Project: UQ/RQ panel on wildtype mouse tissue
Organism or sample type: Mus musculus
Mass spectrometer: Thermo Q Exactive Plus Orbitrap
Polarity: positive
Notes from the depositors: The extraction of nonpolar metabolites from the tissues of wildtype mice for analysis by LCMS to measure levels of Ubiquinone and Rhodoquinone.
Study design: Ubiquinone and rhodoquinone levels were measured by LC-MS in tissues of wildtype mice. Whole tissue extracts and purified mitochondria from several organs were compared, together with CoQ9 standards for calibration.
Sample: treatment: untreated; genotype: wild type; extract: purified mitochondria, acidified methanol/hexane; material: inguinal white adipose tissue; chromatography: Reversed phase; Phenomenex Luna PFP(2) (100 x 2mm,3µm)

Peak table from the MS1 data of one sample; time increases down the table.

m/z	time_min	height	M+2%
746.562	9.31	1.4e4	-
927.715	9.31	1.4e4	-
881.645	9.32	2.4e4	-
943.716	9.32	2.2e4	-
702.525	9.32	1.7e4	-
857.664	9.32	1.5e4	-
880.618	9.32	1.4e4	-
791.549	9.32	1.7e4	-
619.439	9.32	1.4e4	-
773.447	9.32	1.8e4	-
945.727	9.32	1.6e4	-
858.670	9.32	1.4e4	-
914.732	9.32	1.4e4	-
732.554	9.33	2.0e4	-
673.526	9.33	1.3e4	-
693.492	9.33	1.3e4	-
793.578	9.33	1.4e4	-
886.694	9.33	1.4e4	-
881.630	9.35	1.6e4	-
659.509	9.35	1.4e4	-
870.721	9.35	2.2e4	-
788.609	9.35	1.9e4	-
689.536	9.35	1.6e4	-
796.528	9.35	1.5e4	-
863.638	9.35	1.5e4	-
843.683	9.35	1.4e4	-
836.583	9.36	1.5e4	-
751.522	9.36	2.0e4	-
748.560	9.36	1.8e4	-
719.549	9.36	1.4e4	-
819.601	9.36	1.4e4	-
925.749	9.37	2.3e4	-
938.713	9.37	1.5e4	-
872.763	9.37	1.6e4	-
744.589	9.37	1.4e4	-
934.862	9.38	1.5e4	-
702.535	9.38	1.9e4	-
713.443	9.38	1.7e4	-
689.527	9.38	1.6e4	-
871.726	9.38	2.5e4	-
611.636	9.38	2.4e4	-
730.565	9.38	2.1e4	-
938.719	9.38	2.0e4	-
645.508	9.38	1.9e4	-
792.578	9.38	1.6e4	-
918.705	9.39	4.1e4	-
881.639	9.39	2.3e4	-
899.747	9.39	1.8e4	-
702.524	9.39	1.7e4	-
944.718	9.39	1.4e4	-
857.660	9.39	1.4e4	-
927.700	9.39	1.3e4	-
872.742	9.39	1.5e4	-
793.593	9.40	2.0e4	-
751.523	9.40	1.9e4	-
775.581	9.40	1.6e4	-
638.619	9.40	2.3e4	-
889.666	9.40	1.6e4	-
905.629	9.40	1.4e4	-
640.591	9.40	2.6e4	-
793.580	9.40	1.3e4	-
898.750	9.41	3.1e4	-
710.512	9.41	1.9e4	-
659.517	9.41	1.8e4	-
697.651	9.41	1.7e4	-
788.604	9.41	1.7e4	-
872.755	9.41	1.6e4	-
792.583	9.41	1.6e4	-
836.586	9.41	1.3e4	-
863.624	9.41	1.3e4	-
610.618	9.41	5.1e4	-
935.709	9.41	4.6e4	-
933.696	9.41	3.4e4	-
630.620	9.41	2.0e4	-
889.654	9.41	1.8e4	-
811.562	9.41	1.7e4	-
673.529	9.41	1.7e4	-
773.445	9.41	1.5e4	-
750.523	9.42	2.6e4	-
941.710	9.42	2.4e4	-
617.472	9.42	1.9e4	-
796.528	9.42	1.7e4	-
967.708	9.42	1.5e4	-
839.646	9.42	1.4e4	-
887.690	9.42	1.4e4	-
638.618	9.42	2.6e4	-
633.456	9.42	1.4e4	-
601.464	9.42	1.8e4	-
819.600	9.42	1.5e4	-
879.603	9.43	1.9e4	-
788.609	9.43	1.9e4	-
938.729	9.43	1.7e4	-
792.598	9.43	1.7e4	-
887.711	9.43	1.5e4	-
774.584	9.43	1.6e4	-
746.564	9.43	1.3e4	-
775.578	9.44	1.5e4	-
721.504	9.44	1.5e4	-
731.480	9.44	2.0e4	-
934.711	9.44	1.6e4	-
751.533	9.44	2.2e4	-
661.505	9.44	2.1e4	-
792.584	9.44	1.7e4	-
632.638	9.45	1.4e4	-
610.633	9.45	4.7e4	-
642.371	9.45	2.2e4	-
938.723	9.45	2.1e4	-
941.702	9.45	1.9e4	-
835.572	9.45	1.8e4	-
677.484	9.45	1.8e4	-
749.543	9.45	1.4e4	-
905.621	9.45	1.4e4	-
861.595	9.45	1.9e4	-
925.729	9.45	1.7e4	-
773.428	9.45	1.7e4	-
872.753	9.45	1.6e4	-
945.728	9.45	1.6e4	-
887.703	9.45	1.5e4	-
791.557	9.45	1.5e4	-
811.574	9.45	1.5e4	-
967.692	9.45	1.5e4	-
863.614	9.45	1.4e4	-
866.682	9.46	1.8e4	-
905.639	9.46	1.8e4	-
732.560	9.46	1.9e4	-
861.603	9.46	1.4e4	-
645.504	9.47	1.4e4	-
705.512	9.47	1.4e4	-
787.594	9.47	1.3e4	-
836.579	9.48	1.3e4	-
767.530	9.48	2.0e4	-
811.557	9.48	1.5e4	-
746.554	9.48	1.4e4	-
943.716	9.49	2.6e4	-
899.746	9.49	1.7e4	-
791.551	9.49	1.6e4	-
843.685	9.49	1.4e4	-
610.619	9.49	5.1e4	-
638.619	9.49	2.4e4	-
727.460	9.49	2.2e4	-
619.438	9.49	1.6e4	-
887.689	9.49	1.5e4	-
776.575	9.49	1.4e4	-
645.509	9.49	1.9e4	-
638.641	9.49	2.1e4	-
677.484	9.49	1.7e4	-
793.585	9.49	1.5e4	-
882.655	9.50	1.8e4	-
690.525	9.50	1.7e4	-
732.559	9.50	1.7e4	-
648.475	9.50	1.5e4	-
837.585	9.50	1.3e4	-
643.519	9.51	1.6e4	-
612.505	9.51	1.4e4	-
751.524	9.51	1.9e4	-
788.610	9.51	1.7e4	-
693.470	9.51	1.4e4	-
883.677	9.51	4.4e4	-
937.717	9.51	3.8e4	-
868.697	9.51	3.8e4	-
865.669	9.51	3.3e4	-
908.685	9.51	2.7e4	-
939.727	9.51	2.6e4	-
889.665	9.51	2.5e4	-
773.447	9.51	1.9e4	-
872.755	9.51	1.9e4	-
605.530	9.51	1.8e4	-
945.723	9.51	1.8e4	-
748.552	9.51	1.7e4	-
877.736	9.51	1.6e4	-
659.516	9.51	1.5e4	-
738.541	9.51	1.4e4	-
942.712	9.51	1.4e4	-
632.652	9.51	1.4e4	-
792.598	9.51	1.7e4	-
793.598	9.52	1.5e4	-
882.668	9.52	1.4e4	-
925.732	9.53	1.9e4	-
934.713	9.53	1.8e4	-
905.636	9.53	1.5e4	-
866.673	9.53	1.5e4	-
730.565	9.53	2.0e4	-
648.465	9.53	1.3e4	-
732.556	9.54	2.0e4	-
792.586	9.54	1.8e4	-
863.621	9.55	1.8e4	-
882.654	9.55	1.5e4	-
936.714	9.55	2.7e4	-
941.704	9.55	2.3e4	-
934.696	9.55	1.7e4	-
713.442	9.55	1.6e4	-
940.736	9.55	1.5e4	-
837.586	9.55	1.5e4	-
605.522	9.55	1.4e4	-
639.618	9.55	1.4e4	-
879.599	9.55	2.2e4	-
776.576	9.55	1.6e4	-
839.651	9.55	1.5e4	-
819.601	9.55	1.5e4	-
880.629	9.55	1.5e4	-
857.661	9.55	1.4e4	-
951.694	9.55	1.4e4	-
927.732	9.55	1.4e4	-
791.544	9.55	1.4e4	-
750.523	9.55	2.5e4	-
719.550	9.55	1.5e4	-
934.702	9.56	2.2e4	-
841.688	9.56	2.1e4	-
702.525	9.56	1.7e4	-
673.527	9.56	1.4e4	-
735.529	9.56	1.4e4	-
799.581	9.56	1.3e4	-
658.510	9.57	2.5e4	-
793.592	9.58	1.9e4	-
908.689	9.58	2.1e4	-
872.749	9.58	1.7e4	-
907.673	9.58	4.0e4	-
638.642	9.58	2.3e4	-
710.513	9.58	1.9e4	-
796.528	9.58	1.8e4	-
601.468	9.58	1.7e4	-
914.729	9.58	1.5e4	-
753.512	9.58	1.9e4	-
773.446	9.58	1.6e4	-
811.559	9.58	1.5e4	-
915.691	9.59	2.8e4	-
917.703	9.59	6.6e4	-
923.752	9.59	6.1e4	-
891.688	9.59	5.8e4	-
867.690	9.59	5.7e4	-
870.714	9.59	3.6e4	-
898.750	9.59	3.5e4	-
865.674	9.59	2.8e4	-
841.680	9.59	2.1e4	-
879.604	9.59	1.7e4	-
872.769	9.59	1.7e4	-
863.630	9.59	1.5e4	-
643.518	9.59	1.5e4	-
843.687	9.59	1.3e4	-
944.720	9.59	1.8e4	-
693.470	9.59	1.3e4	-
887.689	9.59	1.3e4	-
767.533	9.60	1.9e4	-
702.533	9.60	1.7e4	-
788.606	9.60	1.7e4	-
645.507	9.60	1.7e4	-
648.476	9.60	1.4e4	-
842.666	9.60	1.5e4	-
811.572	9.60	1.4e4	-
610.617	9.61	4.4e4	-
865.685	9.61	2.5e4	-
732.556	9.61	2.1e4	-
905.620	9.61	1.8e4	-
969.724	9.61	1.5e4	-
843.680	9.61	1.4e4	-
967.688	9.61	1.3e4	-
857.666	9.62	1.6e4	-
887.706	9.62	1.4e4	-
638.643	9.62	2.1e4	-
835.583	9.62	1.3e4	-
629.505	9.62	1.5e4	-
796.541	9.62	1.7e4	-
710.508	9.63	1.7e4	-
881.641	9.63	2.2e4	-
645.501	9.63	1.6e4	-
898.750	9.63	3.5e4	-
925.747	9.63	2.5e4	-
661.505	9.63	2.1e4	-
861.597	9.63	1.7e4	-
900.778	9.63	1.4e4	-
700.563	9.63	1.4e4	-
793.593	9.64	1.5e4	-
947.738	9.64	1.5e4	-
819.593	9.64	1.4e4	-
702.413	9.64	1.7e4	-
871.721	9.64	2.9e4	-
931.681	9.64	1.9e4	-
762.561	9.64	1.8e4	-
874.788	9.64	1.4e4	-
774.588	9.64	1.4e4	-
610.633	9.65	4.8e4	-
631.555	9.65	3.4e4	-
939.727	9.65	2.6e4	-
791.547	9.65	2.1e4	-
916.696	9.65	2.0e4	-
872.750	9.65	2.0e4	-
841.686	9.65	1.7e4	71
792.596	9.65	1.6e4	-
776.578	9.65	1.4e4	-
617.470	9.65	1.5e4	-
638.620	9.65	2.3e4	-
777.581	9.65	1.4e4	-
841.675	9.65	2.1e4	-
648.472	9.65	1.4e4	-
811.564	9.66	1.8e4	-
629.501	9.66	1.4e4	-
649.444	9.66	1.8e4	-
914.732	9.66	1.7e4	-
773.447	9.66	1.5e4	-
666.462	9.66	1.4e4	-
799.587	9.66	1.4e4	-
656.524	9.66	1.3e4	-
601.467	9.67	1.4e4	-
611.622	9.68	2.7e4	-
645.506	9.68	1.8e4	-
871.728	9.68	2.3e4	-
899.745	9.68	1.8e4	-
793.578	9.68	1.5e4	-
837.589	9.68	1.4e4	-
884.694	9.68	2.3e4	-
941.701	9.68	2.1e4	-
945.732	9.68	1.9e4	-
791.545	9.68	1.6e4	-
889.665	9.68	1.6e4	-
882.666	9.68	1.5e4	-
967.686	9.68	1.4e4	-
913.715	9.68	2.6e4	-
642.373	9.68	2.2e4	-
908.686	9.68	2.2e4	-
669.425	9.68	2.1e4	-
773.429	9.68	2.0e4	-
836.581	9.68	1.6e4	-
967.709	9.68	1.5e4	-
858.666	9.68	1.4e4	-
877.728	9.68	1.4e4	-
951.680	9.68	1.4e4	-
905.625	9.68	1.3e4	-
885.700	9.69	3.2e4	-
866.681	9.69	2.3e4	-
925.746	9.69	2.2e4	-
732.556	9.69	2.1e4	-
936.720	9.69	2.0e4	-
746.561	9.69	1.5e4	-
630.626	9.69	1.5e4	-
727.459	9.69	1.9e4	-
753.512	9.70	1.9e4	-
704.515	9.70	1.8e4	-
693.468	9.70	1.4e4	-
608.389	9.70	3.3e4	-
810.560	9.70	2.8e4	-
652.417	9.70	2.6e4	-
613.345	9.70	2.1e4	-
835.579	9.70	1.7e4	-
740.460	9.70	1.5e4	-
657.369	9.70	1.3e4	-
696.436	9.70	2.0e4	-
605.419	9.70	2.0e4	-
687.435	9.70	1.6e4	-
665.923	9.70	1.4e4	-
746.569	9.70	1.3e4	-
776.567	9.71	2.0e4	-
854.579	9.71	2.0e4	-
685.393	9.71	3.0e4	-
863.516	9.71	1.5e4	-
762.593	9.71	2.8e4	-
679.469	9.71	1.4e4	-
886.743	9.71	1.3e4	-
806.574	9.71	2.0e4	-
780.579	9.71	1.7e4	-
721.684	9.71	1.5e4	-
669.647	9.71	1.4e4	-
628.001	9.71	1.4e4	-
834.606	9.72	3.2e4	71
926.763	9.72	2.5e4	-
886.765	9.72	2.1e4	-
657.699	9.72	2.0e4	-
692.713	9.72	2.0e4	-
610.709	9.72	1.8e4	-
675.679	9.72	1.6e4	-
709.676	9.72	1.3e4	-
612.715	9.72	3.7e4	-
611.714	9.72	3.4e4	-
789.625	9.72	2.9e4	-
680.686	9.72	2.8e4	-
677.696	9.72	2.5e4	-
681.697	9.72	2.2e4	-
897.722	9.72	2.2e4	-
661.711	9.72	2.2e4	-
666.657	9.72	2.0e4	-
656.695	9.72	1.9e4	-
695.680	9.72	1.9e4	-
833.588	9.72	1.8e4	-
692.921	9.72	1.8e4	-
698.659	9.72	1.6e4	-
773.442	9.72	1.5e4	-
640.726	9.72	1.4e4	-
603.688	9.72	1.3e4	-
631.782	9.72	5.0e4	-
648.673	9.72	4.6e4	-
613.715	9.72	3.6e4	-
679.695	9.72	3.6e4	-
758.558	9.72	3.6e4	-
624.736	9.72	3.5e4	-
787.597	9.72	3.4e4	-
658.691	9.72	2.9e4	-
614.710	9.72	2.7e4	-
811.611	9.72	2.6e4	-
636.772	9.72	2.5e4	-
820.595	9.72	2.4e4	-
657.989	9.72	2.4e4	-
